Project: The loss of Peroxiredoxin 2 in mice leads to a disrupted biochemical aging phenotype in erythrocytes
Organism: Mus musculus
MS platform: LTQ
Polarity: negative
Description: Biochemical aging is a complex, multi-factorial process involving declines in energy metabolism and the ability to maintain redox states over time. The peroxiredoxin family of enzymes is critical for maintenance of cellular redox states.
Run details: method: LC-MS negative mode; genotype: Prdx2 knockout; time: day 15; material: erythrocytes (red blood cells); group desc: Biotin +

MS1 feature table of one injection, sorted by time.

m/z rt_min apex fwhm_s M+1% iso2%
685.2 4.91 5.1e3 2 - -
682.3 4.91 3.9e3 3 - -
693.1 4.91 3.6e3 3 - -
476.8 4.91 3.2e3 4 - -
352.3 4.91 3.0e3 4 - -
704.3 4.91 3.0e3 3 - -
446.5 4.91 2.8e3 2 - -
466.5 4.91 2.6e3 3 - -
262.9 4.91 2.6e3 5 - -
410.5 4.91 2.6e3 4 - -
354.2 4.91 2.4e3 7 - -
724.1 4.91 2.4e3 4 - -
436.5 4.91 2.3e3 2 - -
633.5 4.91 2.3e3 4 - -
408.4 4.91 2.3e3 4 - -
509.7 4.91 2.2e3 3 - -
260.3 4.91 1.9e3 5 - -
707.8 4.91 1.8e3 5 - -
488.6 4.91 1.7e3 8 - -
235.1 4.92 1.5e4 2 - -
251.9 4.92 1.4e4 2 - -
250.9 4.92 1.3e4 3 - -
378.7 4.92 6.6e3 2 - -
351.2 4.92 5.9e3 2 - -
249.3 4.92 5.5e3 3 - -
372.1 4.92 5.4e3 5 - -
425.3 4.92 5.3e3 2 - -
405.5 4.92 4.9e3 3 - -
347.3 4.92 4.7e3 4 - -
202.2 4.92 4.7e3 2 - -
458.2 4.92 4.6e3 1 - -
344.1 4.92 4.4e3 2 - -
355.1 4.92 4.2e3 3 - -
476.1 4.92 4.0e3 4 - -
385.4 4.92 3.8e3 3 - -
465.3 4.92 3.1e3 4 - -
762.0 4.92 3.0e3 1 - -
443.6 4.92 3.0e3 3 - -
336.7 4.92 3.0e3 10 - -
501.9 4.92 2.9e3 2 - -
445.2 4.92 2.9e3 3 - -
428.3 4.92 2.9e3 3 - -
463.0 4.92 2.8e3 3 - -
411.3 4.92 2.8e3 2 - -
519.5 4.92 2.7e3 3 - -
608.2 4.92 2.7e3 3 - -
587.9 4.92 2.4e3 4 - -
430.3 4.92 2.4e3 4 - -
288.9 4.92 2.3e3 7 - -
349.3 4.92 2.3e3 4 - -
506.3 4.92 2.2e3 10 - -
668.7 4.92 2.1e3 3 - -
772.5 4.92 2.1e3 2 - -
496.8 4.92 2.1e3 3 - -
514.0 4.92 1.8e3 3 - -
561.0 4.92 1.6e3 4 - -
508.3 4.92 1.4e3 4 - -
250.2 4.93 1.5e4 6 - -
356.4 4.93 7.6e3 3 - -
354.7 4.93 7.1e3 5 - -
142.3 4.93 6.5e3 3 - -
338.7 4.93 4.0e3 3 - -
409.4 4.93 3.8e3 4 - -
302.3 4.93 3.5e3 4 - -
416.8 4.93 3.4e3 3 - -
342.4 4.93 3.4e3 4 - -
427.3 4.93 3.3e3 2 - -
369.2 4.93 3.3e3 2 - -
590.4 4.93 3.0e3 1 - -
456.6 4.93 2.8e3 3 - -
510.4 4.93 2.2e3 3 - -
486.1 4.93 2.2e3 4 - -
567.3 4.93 1.8e3 4 - -
266.5 4.93 7.1e3 3 - -
387.4 4.93 3.7e3 4 - -
398.3 4.93 2.9e3 2 - -
479.6 4.93 2.9e3 2 - -
583.4 4.93 2.7e3 4 - -
481.1 4.93 2.3e3 3 - -
389.3 4.93 2.2e3 2 - -
846.3 4.93 2.1e3 3 - -
473.8 4.93 2.0e3 2 - -
557.0 4.93 2.0e3 4 - -
588.6 4.93 1.9e3 5 - -
457.4 4.93 1.8e3 4 - -
645.3 4.93 1.6e3 4 - -
656.4 4.93 1.4e3 4 - -
870.9 4.94 4.4e3 2 - -
323.2 4.94 3.9e3 3 - -
234.2 4.94 3.0e3 11 - -
459.7 4.94 2.7e3 12 - -
324.4 4.94 2.5e3 16 - -
447.1 4.94 2.2e3 3 - -
483.3 4.94 1.7e3 4 - -
542.5 4.95 1.9e3 1 - -
478.1 4.95 1.6e3 2 - -
360.2 4.95 9.6e3 2 33 26
329.7 4.95 4.8e3 2 - -
246.1 4.95 3.4e3 2 - -
431.4 4.95 2.4e3 4 - -
461.2 4.95 2.2e3 12 - -
479.1 4.95 1.5e3 2 - -
584.1 4.95 1.4e3 2 - -
118.2 4.96 5.7e3 6 - -
357.2 4.96 4.5e3 2 - -
224.2 4.96 2.7e3 5 - -
570.1 4.96 2.2e3 4 - -
477.1 4.96 2.2e3 3 - -
394.4 4.96 1.9e3 5 - -
423.5 4.96 1.9e3 5 - -
626.3 4.96 1.5e3 3 - -
767.1 4.96 1.4e3 1 - -
418.5 4.97 3.6e3 3 - -
832.1 4.97 2.9e3 3 - -
404.1 4.97 2.9e3 3 - -
870.1 4.97 2.7e3 7 - -
395.3 4.97 2.1e3 1 - -
524.3 4.97 2.0e3 2 45 -
555.3 4.97 1.9e3 4 - -
436.1 4.97 1.7e3 3 - -
442.4 4.97 1.6e3 9 - -
678.0 4.97 1.6e3 6 - -
375.0 4.97 1.6e3 4 - -
771.5 4.97 1.4e3 4 - -
471.2 4.97 1.4e3 2 - -
456.3 4.98 4.1e3 2 - -
292.4 4.98 3.5e3 2 - -
353.1 4.98 3.0e3 5 - -
309.1 4.98 2.6e3 5 - -
355.5 4.98 2.2e3 4 - -
433.2 4.98 2.1e3 4 - -
860.4 4.98 1.8e3 3 - -
443.4 4.98 1.6e3 3 - -
792.4 4.98 1.5e3 4 - -
843.6 4.98 1.4e3 3 - -
666.3 4.98 1.4e3 6 63 -
290.2 4.98 2.8e3 7 - -
351.2 4.98 2.6e3 4 - -
429.3 4.98 2.0e3 4 - -
435.6 4.98 1.8e3 5 - -
480.0 4.98 1.7e3 2 - -
512.4 4.98 1.6e3 9 - -
454.0 4.98 1.5e3 11 - -
469.1 4.98 1.4e3 4 - -
363.2 4.99 2.8e3 5 - -
808.0 4.99 1.6e3 3 - -
328.7 5.00 7.1e3 10 - -
273.0 5.00 4.2e3 5 - -
321.4 5.00 3.1e3 2 - -
455.4 5.00 1.7e3 3 - -
608.5 5.00 1.5e3 3 - -
654.1 5.00 1.3e3 3 - -
449.2 5.00 1.2e4 1 26 13
390.3 5.00 2.6e3 5 - -
266.3 5.01 8.4e3 2 - -
504.2 5.01 7.9e3 2 33 -
268.6 5.01 4.9e3 2 - -
831.7 5.01 3.4e3 2 - -
802.2 5.01 2.6e3 3 - -
406.8 5.01 1.7e3 5 - -
230.2 5.02 3.9e3 6 - -
353.5 5.02 2.7e3 3 - -
883.9 5.02 1.5e3 3 - -
480.1 5.03 2.2e3 4 - -
488.5 5.03 1.7e3 3 - -
421.2 5.03 1.5e3 7 - -
457.1 5.03 1.4e3 6 - -
258.2 5.03 8.1e3 2 - -
334.7 5.03 4.8e3 5 - -
240.2 5.03 2.8e3 3 - -
469.5 5.03 2.4e3 4 - -
427.0 5.03 2.1e3 3 - -
830.4 5.03 1.7e3 6 - -
574.5 5.03 1.5e3 7 - -
242.3 5.04 6.2e3 8 - -
468.4 5.04 3.5e3 3 - -
248.2 5.04 3.3e3 4 - -
259.3 5.04 2.9e3 3 - -
480.7 5.04 2.7e3 4 - -
385.0 5.04 2.5e3 6 - -
437.5 5.04 1.7e3 3 - -
586.0 5.04 1.4e3 6 - -
674.4 5.04 1.4e3 3 - -
440.4 5.05 3.1e3 9 - -
350.5 5.05 2.6e3 13 - -
247.3 5.05 2.3e3 5 - -
490.7 5.05 2.2e3 4 - -
492.1 5.05 2.0e3 2 - -
758.3 5.06 3.5e3 2 - -
386.0 5.06 1.8e3 4 - -
590.5 5.06 1.4e3 3 - -
298.4 5.06 9.5e3 4 - -
510.0 5.06 6.4e3 3 - -
261.2 5.06 3.2e3 10 - -
348.4 5.06 2.9e3 12 - -
403.4 5.06 2.5e3 3 - -
394.9 5.06 2.3e3 3 - -
886.1 5.06 2.1e3 2 - -
431.4 5.06 1.8e3 4 - -
724.1 5.06 1.6e3 3 - -
501.4 5.06 1.5e3 3 - -
449.2 5.07 1.4e4 2 25 -
368.9 5.07 2.4e3 4 - -
430.7 5.07 2.4e3 6 - -
859.8 5.07 2.2e3 3 - -
508.4 5.07 2.1e3 3 - -
443.9 5.07 1.9e3 3 - -
634.1 5.07 1.8e3 4 - -
516.6 5.07 1.4e3 5 - -
312.5 5.08 8.3e3 4 - -
239.1 5.08 7.8e3 3 - -
221.2 5.08 5.9e3 2 - -
648.1 5.08 5.4e3 3 33 26
250.6 5.08 4.7e3 4 - -
373.7 5.08 4.7e3 3 - -
428.7 5.08 4.2e3 2 - -
218.2 5.08 4.1e3 3 - -
544.4 5.08 3.2e3 3 - -
506.5 5.08 3.2e3 3 - -
288.4 5.08 3.0e3 3 - -
805.0 5.08 2.0e3 6 - -
322.5 5.08 1.9e3 5 - -
454.5 5.08 1.9e3 4 - -
471.2 5.08 1.7e3 6 - -
493.2 5.08 1.5e3 8 - -
796.3 5.08 1.5e3 3 - -
371.5 5.08 3.8e3 3 - -
445.4 5.08 3.3e3 4 - -
204.3 5.08 3.3e3 13 - -
384.5 5.08 3.1e3 10 - -
795.6 5.08 2.2e3 3 - -
790.9 5.08 1.6e3 6 - -
452.4 5.08 1.4e3 3 - -
266.4 5.09 1.0e4 3 - -
832.1 5.09 8.3e3 4 - -
275.2 5.09 4.5e3 7 - -
296.5 5.09 3.5e3 3 - -
524.1 5.09 1.9e3 4 - -
546.4 5.09 1.8e3 2 - -
677.3 5.09 1.5e3 3 - -
273.9 5.10 8.8e3 2 - -
274.9 5.10 5.0e3 3 - -
363.3 5.10 4.0e3 3 - -
352.6 5.10 3.1e3 4 - -
396.5 5.10 2.4e3 5 - -
576.4 5.10 2.3e3 7 - -
698.2 5.10 1.8e3 3 - -
596.0 5.10 1.5e3 3 - -
736.3 5.10 1.4e3 5 - -
206.3 5.11 9.3e3 3 - -
344.2 5.11 8.5e3 2 - -
342.2 5.11 7.9e3 5 - -
831.5 5.11 4.8e3 4 - -
348.9 5.11 2.9e3 4 - -
431.1 5.11 2.7e3 7 - -
571.0 5.11 2.2e3 2 - -
475.4 5.11 2.0e3 3 - -
477.0 5.11 2.0e3 5 - -
928.7 5.11 1.5e3 3 - -
205.2 5.11 6.1e3 8 - -
728.2 5.11 5.3e3 2 - -
382.8 5.11 3.6e3 4 - -
404.3 5.11 2.9e3 7 - -
324.4 5.11 2.7e3 6 - -
470.7 5.11 2.7e3 3 - -
554.3 5.11 2.7e3 2 - -
730.3 5.11 1.7e3 5 - -
489.0 5.11 1.6e3 5 - -
436.2 5.11 1.5e3 3 - -
335.2 5.12 1.2e4 2 - -
524.7 5.12 5.3e3 2 - -
836.0 5.12 2.5e3 3 - -
444.3 5.12 1.9e3 3 - -
793.3 5.12 1.6e3 4 - -
842.3 5.12 1.5e3 3 - -
750.7 5.12 1.4e3 4 - -
855.9 5.12 1.4e3 3 - -
290.3 5.12 1.4e3 3 - -
353.2 5.13 1.4e4 4 - -
831.9 5.13 1.3e4 3 63 -
354.3 5.13 6.2e3 6 - -
361.0 5.13 3.8e3 3 - -
252.4 5.13 3.6e3 12 - -
296.2 5.13 3.4e3 3 - -
860.1 5.13 3.0e3 3 - -
528.0 5.13 1.5e3 3 - -
788.4 5.13 1.4e3 4 - -
357.2 5.13 9.8e3 3 - -
322.9 5.13 3.6e3 2 - -
110.2 5.13 3.6e3 2 - -
861.0 5.13 2.9e3 5 - -
456.7 5.13 2.5e3 4 - -
490.9 5.13 2.2e3 2 - -
494.2 5.13 2.1e3 4 - -
856.9 5.13 2.0e3 5 - -
546.4 5.13 1.7e3 2 - -
365.3 5.14 6.2e3 6 - -
389.4 5.14 6.1e3 3 - -
273.2 5.14 4.1e3 8 - -
262.4 5.14 2.7e3 6 - -
780.3 5.14 1.9e3 4 - -
349.4 5.14 1.9e3 8 - -
712.2 5.14 1.7e3 3 - -
429.3 5.15 4.7e3 3 - -
412.4 5.15 3.5e3 8 - -
822.2 5.15 3.5e3 4 - -
423.3 5.15 2.5e3 4 - -
304.3 5.15 2.5e3 7 - -
501.3 5.15 2.4e3 2 - -
393.5 5.15 2.3e3 6 - -
446.1 5.15 2.1e3 4 - -
421.0 5.15 1.9e3 3 - -
435.1 5.15 1.8e3 6 - -
470.0 5.15 1.8e3 3 - -
874.3 5.15 1.6e3 4 - -
849.1 5.15 1.4e3 5 - -
370.6 5.15 8.6e3 5 - -
831.5 5.15 8.2e3 3 - -
362.2 5.15 6.9e3 5 - -
340.7 5.15 5.4e3 3 - -
371.4 5.15 4.8e3 6 - -
376.2 5.15 3.5e3 6 - -
498.6 5.15 1.8e3 5 - -
775.6 5.15 1.7e3 3 - -
499.8 5.15 1.5e3 3 - -
766.5 5.15 1.4e3 6 - -
432.1 5.16 5.5e3 3 42 -
846.3 5.16 3.8e3 11 80 -
658.3 5.16 3.4e3 5 - -
428.4 5.16 3.4e3 5 - -
414.3 5.16 2.8e3 2 - -
336.4 5.16 2.3e3 8 - -
488.2 5.16 1.8e3 7 - -
460.0 5.16 1.7e3 2 - -
515.4 5.16 1.3e3 5 - -
266.4 5.17 1.3e4 2 - -
291.2 5.17 1.0e4 4 - -
442.9 5.17 3.1e3 7 - -
902.7 5.17 2.4e3 2 - -
360.6 5.17 2.4e3 2 - -
491.9 5.17 2.1e3 5 - -
748.7 5.17 1.4e3 3 - -
377.4 5.17 1.1e4 2 - -
726.4 5.17 6.0e3 2 56 -
300.2 5.17 5.2e3 3 - -
834.1 5.17 4.6e3 7 - -
240.4 5.17 4.3e3 2 - -
823.3 5.17 2.8e3 6 37 -
656.4 5.17 2.8e3 2 - -
323.6 5.17 2.5e3 3 - -
782.2 5.17 2.1e3 4 - -
734.2 5.17 1.9e3 7 - -
862.4 5.17 1.7e3 2 - -
985.3 5.17 1.4e3 3 - -
290.3 5.18 1.2e4 2 - -
756.3 5.18 5.9e3 3 - -
430.0 5.18 5.4e3 3 - -
429.0 5.18 3.7e3 3 - -
491.2 5.18 3.5e3 3 - -
543.2 5.18 2.0e3 3 - -
525.7 5.18 1.6e3 3 - -
358.5 5.19 3.9e3 2 - -
836.0 5.19 3.1e3 5 - -
459.6 5.19 2.9e3 3 - -
288.2 5.19 2.7e3 3 - -
750.2 5.19 1.5e3 9 - -
819.2 5.20 1.4e4 15 - -
355.3 5.20 1.0e4 3 38 -
306.3 5.20 6.0e3 2 - -
230.1 5.20 5.6e3 12 - -
431.2 5.20 5.5e3 6 - -
416.2 5.20 5.2e3 5 - -
462.8 5.20 4.9e3 6 - -
324.7 5.20 4.3e3 2 - -
391.3 5.20 3.3e3 4 - -
580.0 5.20 1.7e3 8 - -
502.4 5.20 1.7e3 7 - -
398.3 5.20 1.4e4 8 - -
221.3 5.20 9.5e3 3 - -
223.3 5.20 8.4e3 3 - -
386.5 5.20 4.8e3 2 - -
247.2 5.20 4.7e3 3 - -
806.6 5.20 2.6e3 6 - -
882.9 5.20 2.4e3 4 - -
452.2 5.20 2.2e3 5 - -
316.7 5.21 1.4e4 6 - -
320.5 5.21 1.2e4 6 - -
399.2 5.21 1.1e4 3 - -
314.3 5.21 9.0e3 9 - -
770.3 5.21 8.8e3 2 42 21
465.1 5.21 8.1e3 3 - -
366.3 5.21 4.1e3 6 - -
442.3 5.21 3.4e3 4 - -
485.1 5.21 3.0e3 3 - -
845.3 5.21 2.6e3 6 - -
515.7 5.21 2.5e3 2 - -
520.4 5.21 2.2e3 6 - -
484.3 5.21 2.1e3 6 - -
778.1 5.21 2.0e3 3 - -
539.6 5.21 1.4e3 4 - -
